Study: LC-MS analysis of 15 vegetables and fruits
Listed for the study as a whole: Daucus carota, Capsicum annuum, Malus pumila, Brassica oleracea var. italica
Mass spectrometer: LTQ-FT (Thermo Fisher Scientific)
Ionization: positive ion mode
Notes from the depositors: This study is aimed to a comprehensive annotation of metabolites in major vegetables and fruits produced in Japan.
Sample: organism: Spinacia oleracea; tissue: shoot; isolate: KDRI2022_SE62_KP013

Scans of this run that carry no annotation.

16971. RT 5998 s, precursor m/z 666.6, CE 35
327.3 (236), 345.1 (242), 389.3 (253), 421.2 (261), 582.6 (557), 621.3 (311), 631.4 (429), 635.4 (304), 649.4 (999), 650.4 (437)

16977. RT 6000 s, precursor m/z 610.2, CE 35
221.1 (52), 267.0 (194), 281.1 (94), 355.0 (999), 371.0 (41), 549.3 (66)

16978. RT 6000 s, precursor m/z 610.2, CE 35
221.1 (76), 267.0 (237), 268.0 (129), 281.0 (120), 282.0 (82), 355.0 (912), 356.0 (999), 550.3 (67), 592.4 (57), 593.6 (93)

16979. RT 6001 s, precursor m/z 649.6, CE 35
245.2 (69), 311.2 (76), 323.3 (86), 351.3 (111), 369.2 (270), 575.6 (999), 593.2 (243), 613.6 (70), 630.8 (53), 631.4 (132)

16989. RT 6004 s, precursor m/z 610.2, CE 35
221.1 (58), 267.0 (187), 268.0 (134), 281.0 (106), 282.1 (84), 355.0 (898), 356.1 (999), 371.9 (51), 550.2 (65), 593.4 (84)

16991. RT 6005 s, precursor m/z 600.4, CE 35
209.0 (253), 234.2 (297), 299.2 (293), 363.3 (416), 539.4 (248), 557.3 (569), 567.4 (296), 581.8 (349), 582.4 (999), 585.4 (462)

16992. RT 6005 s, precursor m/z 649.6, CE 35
263.4 (104), 351.2 (150), 369.4 (322), 370.2 (251), 575.6 (421), 576.5 (999), 593.2 (165), 594.2 (210), 631.8 (97), 632.5 (402)

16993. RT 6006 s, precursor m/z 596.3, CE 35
243.2 (55), 261.2 (137), 335.3 (90), 353.2 (236), 561.2 (999), 577.5 (159), 578.9 (618)

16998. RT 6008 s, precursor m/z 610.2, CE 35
221.0 (62), 267.0 (210), 268.0 (89), 281.0 (113), 282.1 (46), 355.1 (999), 356.0 (578), 550.3 (60), 593.5 (61)

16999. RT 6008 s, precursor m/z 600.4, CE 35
209.1 (308), 223.1 (229), 234.2 (496), 362.4 (243), 363.4 (583), 557.2 (619), 567.3 (390), 581.7 (504), 582.4 (999), 585.4 (421)

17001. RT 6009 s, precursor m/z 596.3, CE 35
243.2 (63), 261.2 (82), 353.3 (211), 536.4 (42), 561.2 (999), 577.4 (83), 578.5 (243), 579.2 (509)

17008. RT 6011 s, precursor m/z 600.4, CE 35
209.2 (326), 219.2 (295), 223.2 (354), 234.2 (427), 362.4 (283), 363.4 (575), 557.3 (504), 581.5 (468), 582.4 (999), 585.4 (399)

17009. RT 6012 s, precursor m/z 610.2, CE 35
267.0 (208), 268.0 (96), 269.0 (148), 281.0 (128), 283.1 (90), 355.0 (775), 356.1 (717), 357.1 (999), 551.3 (80), 593.4 (179)

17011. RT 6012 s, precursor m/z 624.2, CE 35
267.1 (218), 355.1 (664), 535.3 (162), 563.3 (904), 564.4 (529), 579.3 (146), 591.2 (314), 592.3 (419), 605.4 (999), 606.4 (450)

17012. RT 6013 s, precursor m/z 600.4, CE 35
234.2 (58), 363.3 (85), 364.3 (129), 375.3 (428), 466.3 (83), 503.5 (57), 557.9 (58), 558.6 (87), 583.3 (999), 586.3 (95)

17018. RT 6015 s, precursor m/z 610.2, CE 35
221.0 (81), 266.9 (279), 268.0 (163), 269.0 (153), 281.1 (151), 355.1 (999), 356.1 (928), 357.0 (969), 551.3 (190), 593.4 (229)

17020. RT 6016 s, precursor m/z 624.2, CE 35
281.1 (154), 285.0 (195), 355.0 (935), 371.2 (140), 563.3 (999), 564.3 (595), 591.5 (509), 592.3 (264), 605.3 (738), 606.3 (553)

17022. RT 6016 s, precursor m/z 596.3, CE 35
243.2 (54), 261.2 (165), 335.3 (45), 353.2 (178), 536.3 (62), 546.7 (77), 561.3 (999), 577.5 (180), 578.5 (162), 579.2 (424)

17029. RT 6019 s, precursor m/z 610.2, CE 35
267.0 (259), 268.0 (126), 269.0 (175), 281.0 (118), 283.1 (94), 355.1 (859), 356.1 (778), 357.1 (999), 551.2 (185), 593.4 (196)

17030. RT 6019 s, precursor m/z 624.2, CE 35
355.1 (431), 535.3 (91), 563.3 (999), 564.4 (475), 565.4 (98), 591.2 (547), 592.3 (268), 595.3 (131), 605.4 (596), 606.4 (282)

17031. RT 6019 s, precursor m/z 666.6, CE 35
345.0 (317), 417.0 (198), 579.3 (204), 600.2 (305), 607.2 (202), 621.4 (196), 623.1 (349), 636.0 (207), 649.3 (999), 650.3 (280)

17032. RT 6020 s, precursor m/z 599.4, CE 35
221.2 (102), 377.4 (132), 391.2 (97), 431.3 (122), 459.5 (114), 507.4 (101), 541.5 (190), 557.3 (106), 563.5 (112), 581.3 (999)

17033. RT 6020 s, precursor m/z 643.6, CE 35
283.3 (83), 308.3 (94), 335.4 (999), 336.5 (375), 522.4 (85), 583.3 (84), 597.3 (91), 607.5 (156), 611.2 (111), 625.3 (548)

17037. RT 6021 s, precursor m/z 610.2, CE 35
221.1 (55), 267.0 (208), 281.1 (102), 355.0 (999), 371.0 (57), 531.3 (105), 549.3 (380), 550.4 (176), 591.3 (159), 592.4 (116)

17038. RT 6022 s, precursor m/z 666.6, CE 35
345.2 (147), 389.2 (346), 415.2 (160), 481.1 (97), 502.6 (94), 542.4 (126), 618.6 (87), 635.3 (118), 649.4 (999), 650.3 (126)

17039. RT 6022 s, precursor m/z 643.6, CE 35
308.5 (86), 335.4 (999), 336.4 (504), 355.1 (113), 522.3 (130), 583.4 (131), 597.5 (96), 611.1 (111), 625.3 (380), 641.4 (132)

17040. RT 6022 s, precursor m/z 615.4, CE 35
307.3 (273), 357.1 (116), 358.0 (302), 359.0 (202), 360.1 (104), 429.3 (78), 557.3 (235), 579.3 (85), 597.3 (999), 598.3 (169)

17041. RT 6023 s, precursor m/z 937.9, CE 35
417.2 (999), 429.2 (43), 431.1 (392), 433.1 (138), 435.1 (186), 449.1 (46), 669.1 (83), 685.6 (208), 905.4 (61)

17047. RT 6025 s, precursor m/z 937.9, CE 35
415.3 (74), 416.6 (91), 417.2 (999), 431.1 (526), 435.1 (96), 449.0 (78), 458.3 (43), 669.2 (63), 685.5 (192), 905.5 (47)

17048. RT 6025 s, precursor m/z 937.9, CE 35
417.1 (999), 418.1 (238), 431.0 (479), 432.0 (144), 434.6 (87), 435.3 (99), 449.0 (135), 669.4 (102), 685.5 (175), 686.6 (119)

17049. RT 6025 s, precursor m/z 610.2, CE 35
221.1 (59), 267.0 (194), 281.0 (91), 355.0 (999), 370.9 (50), 519.3 (61), 549.2 (354), 550.3 (148), 591.3 (538), 592.3 (244)

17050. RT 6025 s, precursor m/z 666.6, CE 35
345.1 (217), 389.2 (551), 407.2 (166), 593.4 (163), 625.4 (218), 631.2 (190), 635.3 (169), 649.1 (443), 649.8 (999), 650.7 (259)

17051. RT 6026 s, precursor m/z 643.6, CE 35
309.3 (58), 335.3 (999), 336.4 (363), 513.6 (44), 574.3 (53), 583.4 (92), 597.4 (75), 611.1 (89), 625.5 (293), 641.6 (204)

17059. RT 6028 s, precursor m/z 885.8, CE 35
371.1 (172), 373.2 (999), 374.2 (323), 390.9 (253), 413.8 (103), 625.5 (482), 626.5 (199), 633.5 (238), 642.6 (202), 829.8 (123)

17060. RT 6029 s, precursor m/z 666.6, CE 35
267.9 (206), 335.2 (181), 581.4 (228), 593.2 (191), 599.3 (388), 609.4 (260), 620.6 (526), 630.6 (156), 648.5 (999), 649.6 (164)

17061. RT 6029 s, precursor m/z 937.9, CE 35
333.3 (43), 417.1 (999), 431.1 (489), 433.0 (97), 435.2 (77), 449.1 (123), 472.1 (54), 669.2 (136), 685.5 (238), 699.6 (42)

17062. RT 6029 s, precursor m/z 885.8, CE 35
371.1 (136), 373.2 (999), 374.2 (266), 390.9 (178), 392.1 (154), 625.4 (363), 626.5 (323), 633.5 (81), 642.7 (135), 829.7 (78)

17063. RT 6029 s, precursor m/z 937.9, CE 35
417.1 (999), 418.2 (219), 431.0 (489), 432.0 (115), 433.2 (69), 435.3 (113), 449.0 (101), 669.2 (93), 685.6 (156), 686.5 (88)

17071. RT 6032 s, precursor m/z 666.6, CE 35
311.3 (323), 340.9 (215), 498.2 (225), 501.4 (278), 581.4 (351), 599.2 (298), 617.0 (236), 620.3 (248), 630.5 (207), 648.4 (999)

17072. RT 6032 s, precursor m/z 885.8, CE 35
373.1 (999), 374.2 (220), 391.0 (262), 625.3 (460), 626.4 (134), 633.6 (229), 642.6 (102), 643.6 (91), 679.8 (109), 829.8 (95)

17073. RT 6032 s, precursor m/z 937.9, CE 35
417.1 (999), 418.2 (308), 431.0 (647), 432.1 (150), 433.2 (121), 435.2 (161), 449.1 (110), 669.3 (70), 685.6 (129), 686.6 (95)

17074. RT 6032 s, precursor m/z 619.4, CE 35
337.4 (85), 353.3 (137), 365.9 (110), 393.0 (75), 397.3 (74), 539.5 (101), 545.2 (132), 559.3 (115), 583.4 (189), 601.4 (999)

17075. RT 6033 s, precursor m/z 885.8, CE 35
355.4 (91), 371.2 (89), 373.1 (999), 374.1 (189), 390.7 (220), 391.5 (122), 625.4 (454), 626.4 (245), 642.6 (112), 777.7 (81)

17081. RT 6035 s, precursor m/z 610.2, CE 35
221.1 (47), 267.1 (201), 281.1 (101), 355.1 (999), 519.3 (119), 531.3 (79), 549.3 (205), 550.4 (95), 591.3 (983), 592.3 (411)

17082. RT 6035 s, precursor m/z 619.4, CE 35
337.2 (98), 352.2 (249), 353.3 (310), 379.3 (102), 539.5 (150), 545.1 (123), 559.4 (115), 583.5 (124), 589.1 (91), 601.3 (999)

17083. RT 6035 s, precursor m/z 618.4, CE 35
221.1 (188), 352.2 (999), 378.3 (164), 391.1 (131), 526.4 (204), 538.2 (382), 582.3 (172), 587.7 (105), 600.2 (975), 601.4 (171)

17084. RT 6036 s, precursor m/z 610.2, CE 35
267.0 (203), 268.1 (130), 355.0 (735), 356.0 (946), 520.3 (104), 532.3 (93), 550.3 (236), 551.4 (103), 592.3 (999), 593.3 (604)

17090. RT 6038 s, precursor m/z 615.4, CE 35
307.3 (173), 357.0 (120), 358.0 (167), 359.0 (124), 415.3 (118), 429.4 (160), 557.5 (246), 596.7 (125), 597.3 (999), 598.3 (251)

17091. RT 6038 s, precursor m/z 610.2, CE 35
267.0 (192), 268.1 (151), 281.0 (93), 282.1 (65), 355.1 (834), 356.0 (999), 532.3 (93), 550.3 (129), 592.3 (388), 593.3 (360)

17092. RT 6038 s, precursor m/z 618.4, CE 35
311.2 (90), 336.4 (86), 352.3 (573), 391.4 (124), 472.3 (143), 526.4 (104), 538.5 (384), 582.4 (137), 600.2 (999), 601.4 (94)

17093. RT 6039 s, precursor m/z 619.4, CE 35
325.3 (144), 352.3 (178), 353.3 (257), 390.9 (131), 538.7 (116), 539.5 (289), 545.4 (118), 559.2 (237), 600.6 (124), 601.3 (999)

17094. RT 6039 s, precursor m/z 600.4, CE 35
223.2 (340), 234.2 (452), 299.1 (298), 363.3 (693), 557.4 (768), 567.4 (295), 572.4 (447), 581.9 (507), 582.6 (999), 585.4 (357)

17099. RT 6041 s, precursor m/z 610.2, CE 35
221.1 (63), 266.9 (210), 268.0 (95), 281.0 (104), 355.1 (999), 356.0 (729), 532.2 (87), 550.3 (91), 592.3 (227), 593.3 (248)

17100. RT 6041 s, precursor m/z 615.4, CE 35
307.3 (199), 357.1 (87), 358.0 (108), 359.1 (115), 415.2 (292), 416.2 (126), 429.4 (125), 557.5 (143), 597.3 (999), 598.4 (115)

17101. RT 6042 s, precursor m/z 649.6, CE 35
245.1 (156), 263.2 (183), 311.2 (100), 351.3 (145), 367.3 (367), 369.3 (309), 397.3 (77), 575.5 (999), 593.1 (391), 631.4 (334)

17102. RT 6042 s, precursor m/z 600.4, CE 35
223.2 (244), 234.2 (322), 363.3 (383), 379.2 (230), 508.4 (214), 539.5 (241), 557.3 (537), 572.4 (229), 582.4 (999), 585.4 (333)

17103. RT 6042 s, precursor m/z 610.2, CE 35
267.0 (175), 267.9 (105), 269.0 (152), 281.0 (90), 283.1 (95), 355.0 (720), 356.0 (471), 357.0 (999), 593.3 (199), 594.4 (121)

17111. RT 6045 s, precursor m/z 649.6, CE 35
245.3 (148), 263.2 (175), 351.2 (147), 367.3 (322), 369.2 (290), 397.1 (84), 575.6 (999), 593.1 (271), 613.3 (98), 631.4 (207)

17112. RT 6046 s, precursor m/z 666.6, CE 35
311.3 (133), 371.3 (154), 389.2 (120), 542.6 (138), 577.2 (131), 596.8 (139), 621.4 (144), 639.0 (159), 649.4 (999), 650.3 (121)

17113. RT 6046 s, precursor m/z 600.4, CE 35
191.0 (141), 210.7 (132), 219.1 (140), 223.1 (166), 234.2 (178), 253.2 (136), 363.2 (387), 557.2 (312), 582.2 (999), 585.3 (205)
